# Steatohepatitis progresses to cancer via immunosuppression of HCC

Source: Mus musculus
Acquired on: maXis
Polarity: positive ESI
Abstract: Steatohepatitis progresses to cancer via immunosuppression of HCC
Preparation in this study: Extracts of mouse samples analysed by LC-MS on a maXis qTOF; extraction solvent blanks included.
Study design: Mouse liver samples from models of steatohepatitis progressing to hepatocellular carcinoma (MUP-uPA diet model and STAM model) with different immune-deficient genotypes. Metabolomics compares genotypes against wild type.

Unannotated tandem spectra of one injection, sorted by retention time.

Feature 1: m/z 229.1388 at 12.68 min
229.1387 100
145.9540 15
203.1813 9
165.9689 8
127.9638 8
163.9611 8
184.8838 7
186.9803 7
190.1004 6

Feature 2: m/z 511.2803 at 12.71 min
142.9385 100
511.2827 14
509.3930 12
160.9465 10
135.1187 5
509.3451 5
351.1205 5
509.5646 4
391.4670 4
280.8831 4

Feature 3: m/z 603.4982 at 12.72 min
601.4850 100
603.5043 66
600.4644 52
585.4794 34
587.5057 21
586.4954 17
307.2631 16
161.1333 16
503.4183 14
587.9515 12
485.4186 11
125.0927 11
127.0764 11
204.1259 11
429.3857 11
487.4112 11
588.5021 11
153.0724 9
175.1534 9
264.2836 9
314.2844 9
389.3319 9
135.1190 8
334.2041 8
417.3654 8
426.3419 8
294.1145 8
189.0007 8

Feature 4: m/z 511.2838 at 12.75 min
142.9391 100
511.2890 31
508.5445 27
469.1881 10
97.1028 10
509.5484 9
255.3003 9
450.1271 7
197.1553 7
160.9440 6
509.3702 6
491.2531 6
135.0939 5
144.9342 5
285.2992 5
465.3910 5
313.2699 5
477.2641 5
339.2802 5
496.3785 5
283.2658 5
175.1574 5
301.1405 5
455.3034 5
83.0593 4
165.1608 4

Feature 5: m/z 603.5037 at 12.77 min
603.4958 100
601.4772 71
417.3769 29
585.4814 27
586.4955 25
600.4893 24
279.2329 21
601.4186 20
503.4112 18
101.0720 16
371.2943 12
389.3389 11
373.3615 10
493.0107 10
95.0873 10
415.3560 10
243.2068 10
371.3268 10
185.0412 9
215.1640 9
559.4896 9
250.0835 9
323.1489 9
375.3320 9
429.7404 9
83.0861 9
195.0379 9
221.2638 9

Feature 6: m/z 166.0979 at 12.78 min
166.0989 100
124.0862 11
123.0546 7
149.0868 7
121.1017 6
84.0421 5
150.0993 5

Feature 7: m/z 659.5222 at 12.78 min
657.5054 100
659.5240 77
656.5067 15
567.4660 5

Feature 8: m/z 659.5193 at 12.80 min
659.5257 100
657.5053 72
656.4799 9
517.3831 7
115.0359 7
617.4063 5
195.1002 5
657.4120 5
295.2677 4
559.4330 4
576.4633 4
128.0315 4
235.1355 4
421.2762 4
265.1859 4
317.1946 4
471.3871 4
656.3842 3
223.1464 3
627.5383 3
523.4731 3

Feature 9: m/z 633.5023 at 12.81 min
633.5048 100
630.5134 59
631.4937 43
543.4791 25
525.4601 21
279.2391 16
619.5399 13
83.0892 12
405.2065 12
515.4825 12
253.1196 11
631.3890 10
177.1610 10
545.4927 9
612.5067 9
316.2336 9
283.2449 8
350.3149 8
589.4067 8
353.3543 8
613.5389 8
475.2603 7
87.0460 7
517.4384 7
603.0272 7
93.0714 6
459.3829 6
599.5095 6

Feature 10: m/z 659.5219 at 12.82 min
659.5239 100
657.5070 86
656.5259 8
421.2630 7
617.4062 6
656.8566 6
294.2454 5
123.1216 5
642.5250 5
210.2152 5
279.1040 5
559.4160 5
657.4050 4
447.3829 4
259.0953 4
621.2747 4
621.3976 4
655.5464 4
656.4825 4
237.1134 4
264.1668 4
312.2587 4
503.4936 4
634.7590 4
655.9884 4
229.1469 4

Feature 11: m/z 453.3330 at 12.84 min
453.3305 100
187.0343 51
188.0395 12
300.8356 5
397.2737 5
450.2895 5
451.3365 5
407.9530 4
407.2418 4
207.0423 4
284.8088 4
433.3268 4
451.3818 4
148.0019 3
184.0707 3
183.0447 3
451.2657 3
400.7761 3
426.7937 2

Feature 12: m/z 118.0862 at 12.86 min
118.0871 100
107.0236 12

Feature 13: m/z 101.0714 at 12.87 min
101.0711 100
98.0076 11

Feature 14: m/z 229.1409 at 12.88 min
229.1383 100
118.9763 10
149.0628 10
187.9805 9
162.9911 8
189.1114 7
206.9175 7
119.9786 6
188.9777 5

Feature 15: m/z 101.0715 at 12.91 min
101.0703 100
100.0740 30

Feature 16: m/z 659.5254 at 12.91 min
659.5218 100
657.5110 27
447.3784 9
656.5341 7
519.4047 6
657.4438 3
617.3922 3
267.1253 3
421.2666 3
520.4073 3
122.0586 3
463.2859 3
656.4903 3
235.1298 2
259.2486 2
448.4037 2
620.4047 2
177.1047 2
657.3870 2
477.3564 2
398.1771 2
155.0068 2
101.0737 2
320.2136 2
567.4797 2
591.1720 2
201.1624 2
377.2415 2

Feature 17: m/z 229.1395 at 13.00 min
229.1393 100
184.8819 16
149.0724 15
163.9661 12
181.9680 5

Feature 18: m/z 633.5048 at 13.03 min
630.5118 100
633.5032 98
631.5218 36
545.4926 19
612.5084 16
235.1305 13
121.1009 12
527.4708 11
614.4982 10
369.3367 9
631.4376 9
620.5322 8
177.1717 8
421.3677 8
630.4084 8
619.5103 7
95.0779 7
424.6840 7
630.4497 7
297.2449 6
611.4960 6
142.9384 6
309.2785 6
351.2974 6
301.2133 6
93.9504 5
315.1743 5
585.5515 5

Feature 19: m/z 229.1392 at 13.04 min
229.1413 100
160.9668 9
184.8853 8
145.9585 8
165.1510 7
189.1069 7
118.9660 6
150.0403 6
101.9643 5
162.9962 5
190.0932 5
186.9799 4

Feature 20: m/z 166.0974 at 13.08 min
125.0658 100
124.0825 80
120.0774 60
126.0914 55

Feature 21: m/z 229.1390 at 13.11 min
229.1397 100
184.8908 11
131.0641 9
118.9706 7
192.1106 6
163.9648 5
119.9628 5
177.8196 4
176.8505 3

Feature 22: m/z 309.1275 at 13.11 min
309.1263 100
100.0762 15
307.1829 13
253.1196 12
124.0853 11
109.0922 9
290.1664 9
307.0812 8
164.1507 8
270.2780 7
170.9614 6

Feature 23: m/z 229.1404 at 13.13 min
229.1388 100
184.8869 10
189.0970 6
163.9662 6
152.0395 5
176.1157 5
162.1083 5
169.0710 4
189.0616 4
165.9537 4
186.9785 4
117.9779 3

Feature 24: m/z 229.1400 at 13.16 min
229.1434 100
163.9653 19
141.9861 13
126.0316 13
182.8917 12
190.0930 11
134.0954 11
157.9689 10
157.1470 8
162.9984 8
149.0850 7
165.9575 6

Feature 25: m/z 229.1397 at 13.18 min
229.1414 100
119.9734 25
186.9779 11
214.1072 11
188.0792 9
118.9669 6

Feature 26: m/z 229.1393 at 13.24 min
229.1404 100
143.9630 10
214.1161 10
163.9662 7

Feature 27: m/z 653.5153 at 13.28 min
653.5161 100
651.4951 48
346.2419 23
308.2592 19
161.1318 12
619.4743 11
101.0727 10
651.4420 9
427.2592 8
279.2362 8
109.1047 7
337.1612 7
392.3571 7
193.1189 7
605.4359 7
330.2486 7
113.1367 7
307.2557 7
374.2777 7
244.8624 6
637.4932 6
166.0963 6
256.2615 6
423.4137 6
425.2595 6
587.4319 6
291.2651 6
299.1962 6

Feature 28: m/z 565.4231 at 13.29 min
565.4206 100
330.2496 21
173.0921 15
258.1554 12
405.3708 12
264.2672 8
282.2783 8
545.5051 5
544.5035 5
562.4456 5
331.2564 4
310.3093 4
529.4976 4
265.2509 3
164.9180 3
191.0986 3
423.3850 3
243.1423 3
265.2773 3
563.4445 3
562.5239 2
406.3784 2
547.5134 2
299.3001 2
263.2390 2
284.2937 2
387.3581 2
174.0974 2

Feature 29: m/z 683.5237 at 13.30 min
683.5181 100
681.5127 17
680.4898 13
680.5477 7
649.4813 4
680.4023 4
251.1017 4
387.3710 4
348.2520 3
475.1297 3
259.1682 3
519.3075 3
669.5005 3
151.1066 3
527.5197 3
514.4316 3
626.4713 3
189.1152 3
404.3146 3
537.3563 3
142.9374 2
370.3157 2
389.9477 2
101.0687 2
239.0106 2
377.2596 2
440.2139 2
678.4418 2

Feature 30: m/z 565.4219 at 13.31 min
565.4227 100
330.2516 24
173.0937 15
258.1554 14
282.2809 9
264.2698 8
331.2549 7
310.3094 7
544.5089 6
405.3741 4
191.1019 4
562.4874 4
563.4357 3
563.4076 3
299.3000 3
273.1776 3
529.5055 3
526.4965 2
164.9182 2
174.1012 2
259.1645 2
547.5253 2
200.9035 2
406.3945 2
283.2669 2
265.2637 2
309.3359 2
362.2439 2

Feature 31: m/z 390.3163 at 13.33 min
106.0663 100
107.0706 17
293.1585 12
227.0536 11
299.1665 11
355.2624 11
178.1320 10
271.1711 10
207.1039 9
286.1126 9
374.2902 9
133.0675 8
373.2722 5

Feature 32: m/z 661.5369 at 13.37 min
661.5377 100
659.5181 75
658.5077 16
358.2381 13
195.1004 10
489.4304 9
569.4987 9
620.4334 7
629.4545 7
519.3994 7
561.4439 6
101.0686 6
487.4104 6
640.4972 6
587.5005 5
213.0818 5
567.0156 5
326.2731 5
658.6295 5
132.0450 5
285.1075 4
449.4078 4
523.4411 4
572.3884 4
145.1028 4
313.2435 4
642.4815 4
277.2090 4

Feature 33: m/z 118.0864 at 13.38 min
118.0858 100
116.0936 9
106.0165 8

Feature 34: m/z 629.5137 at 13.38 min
629.5102 100
627.4951 81
613.5216 10
627.4214 5
626.5226 4

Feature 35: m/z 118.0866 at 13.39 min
118.0863 100
116.9732 15
118.0089 11
117.9385 5
118.1292 3

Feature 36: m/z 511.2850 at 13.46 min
142.9386 100
511.2836 13
160.9447 12
508.4735 11
467.2351 10
215.1819 9
508.2736 8
253.2684 8
259.1646 8
441.2289 7
101.0731 7
436.4772 7
240.2647 6
254.2314 6
254.2866 6
509.2532 6
509.5033 6
241.1527 5
469.3433 5
508.3293 5
175.9510 5
254.2550 5
489.8136 5
444.7865 5
464.5177 5
489.1558 5
127.1432 4
185.0135 4

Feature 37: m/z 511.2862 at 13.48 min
142.9381 100
511.2885 17
508.5813 15
144.9430 10
395.8444 8
509.5312 8
488.2838 8
253.1866 7
268.2922 6
508.4218 6
189.0682 5
268.2726 5
509.2417 5
190.8957 5
463.9613 5
241.2748 5
509.4607 5
97.1046 4
170.1093 4
353.0930 4
508.3336 4
147.9919 4
453.3681 4

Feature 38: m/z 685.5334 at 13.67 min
685.5370 100
683.5139 20
263.1624 6
106.0668 3
631.4563 3
612.4981 3
445.3591 3
683.6143 2
585.4535 2
159.0282 2
231.0907 2
359.2795 2
545.4117 2
623.3298 2
683.4295 2
371.3087 2
515.3437 2
654.6295 2
644.9073 2
245.1018 2
238.0085 2
366.2256 2
570.4911 2
682.0740 2
223.0682 2
473.3414 2
484.3439 2
485.3950 2

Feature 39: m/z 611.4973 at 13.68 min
611.4993 100
609.4849 44
608.4164 24
609.4153 15
370.2302 6
609.3256 5
299.3023 4
565.5875 4
121.0971 4
330.2478 4
263.2285 4
87.9778 4
263.1576 4
569.4637 4
164.9917 3
295.7549 3
577.5134 3
608.7357 3
609.0906 3
176.0602 3
190.9961 3
591.4627 3
200.1548 3
319.2751 3
85.0946 3
331.2518 3
411.3383 3
556.5009 3

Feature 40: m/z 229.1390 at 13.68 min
229.1381 100
163.9612 8
181.9740 6
190.1122 6
130.0838 5
191.1445 5
159.0903 5
189.1133 4
204.9988 4
186.9722 4
124.0536 4
143.0101 4
162.9045 4

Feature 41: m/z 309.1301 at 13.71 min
309.1277 100
109.1055 21
81.0721 19
218.1909 18
80.9457 15
149.0927 13
124.1224 13
135.0808 12
267.9188 11
261.2231 8
307.2390 8
266.9767 8
307.2626 8
96.0912 6
162.1541 6

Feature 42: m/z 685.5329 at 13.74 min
685.5348 100
683.5220 10
263.1590 5
683.4366 3
682.4764 3
682.5443 3
632.4741 2
682.1365 2
683.2713 2
140.1247 2
609.4828 2
445.3658 2
450.3030 2
631.4548 2
191.1724 2
457.4815 2
107.0837 2
618.5519 2
174.0532 1
545.3151 1
682.5956 1
173.0502 1
224.2099 1
418.4849 1
561.4927 1
347.2911 1
645.4336 1
647.5184 1

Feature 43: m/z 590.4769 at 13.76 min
590.4707 100
587.5042 66
587.5367 46
588.5004 37
142.9335 8
587.4420 8
569.4808 7
587.4107 6
121.1018 5
377.3250 5
147.1148 4
573.5255 4
545.4975 4
161.1086 4
574.5261 4
350.7963 4
376.3324 4
587.1191 4
331.2675 3
151.1501 3
191.1393 3
523.4575 3
538.5884 3
202.1484 3
353.2455 3
574.4623 3
119.0817 3
191.1766 3

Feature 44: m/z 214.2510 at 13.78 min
174.9066 100

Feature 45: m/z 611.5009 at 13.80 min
611.5000 100
609.4836 30
608.4119 7
609.4158 6
609.3473 5
576.8340 3
608.9470 3
101.0737 3
506.5744 2
591.4654 2
257.1300 2
554.7632 2
608.7290 2
197.1883 2
330.3836 2
590.3286 2
512.3658 2
575.5192 2
263.1727 2
573.2587 2
594.4836 2
608.4674 2
513.3513 2
608.5196 2
330.2484 2
393.3109 2
214.2537 2
430.0534 2

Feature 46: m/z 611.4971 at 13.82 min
611.4974 100
609.4846 35
608.4802 10
608.4136 9
263.1483 8
370.2354 5
231.1598 5
299.1928 5
593.4722 4
242.8639 4
101.0747 4
181.1187 4
511.4014 4
249.1832 4
303.1204 4
609.4266 3
330.2538 3
608.9315 3
282.2846 3
448.4388 3
178.1293 3
357.2084 3
563.4261 3
607.4592 3
164.9219 3
375.2088 3
511.3716 3
546.4959 3

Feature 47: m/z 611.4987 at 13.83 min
611.4982 100
609.4813 42
608.4601 11
370.2345 9
164.9193 6
282.2776 6
175.0264 5
356.2195 5
565.5683 5
186.0646 5
489.4091 5
545.4988 4
608.5985 4
270.9674 4
560.4981 4
310.3069 4
374.2621 4
362.2403 4
480.5188 4
163.1492 3
219.1613 3
226.2451 3
471.3790 3
389.8535 3
137.1291 3
511.3819 3
280.1160 3
374.9152 3

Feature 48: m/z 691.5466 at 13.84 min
691.5446 100
689.5648 29
688.5508 20
631.4604 9
689.4277 8
101.0690 7
314.1048 5
689.2785 5
688.4473 4
687.5211 4
632.4443 4
655.4612 4
481.3047 4
649.4413 4
306.3282 4
463.8270 3
250.9317 3
609.4953 3
635.4493 3
149.9898 3
203.0684 3
635.5312 3
153.1286 3
634.4474 3
223.1302 3
245.0683 3
307.2604 3
353.1434 3

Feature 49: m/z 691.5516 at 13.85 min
691.5449 100
689.5635 35
688.5575 19
631.4661 7
687.5630 6
689.4368 6
632.4768 4
81.0711 4
509.3577 4
255.2179 4
607.3959 3
611.5316 3
459.3844 3
355.2628 3
287.0684 3
620.4199 3
687.2589 3
381.0023 3
421.3043 3
621.4067 3
386.9795 3
595.5255 3
313.2694 2
324.1981 2
403.0275 2
509.4538 2
563.4348 2
667.4744 2

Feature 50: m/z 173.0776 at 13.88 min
173.0773 100
151.9390 12
81.8987 8

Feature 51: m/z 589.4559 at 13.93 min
589.4556 100
587.5468 70
587.5034 52
586.5247 14
109.1027 9
123.1175 7
177.1555 7
263.2038 6
573.5239 6
587.4055 6
263.2416 5
521.3977 5
585.5611 5
190.1250 5
329.2404 5
442.0496 5
249.1915 4
194.1971 4
209.1149 4
369.2381 4
335.2494 4
366.2742 4
572.4985 4
586.4580 4
587.3298 4
111.1225 4
545.3772 4
81.0235 3
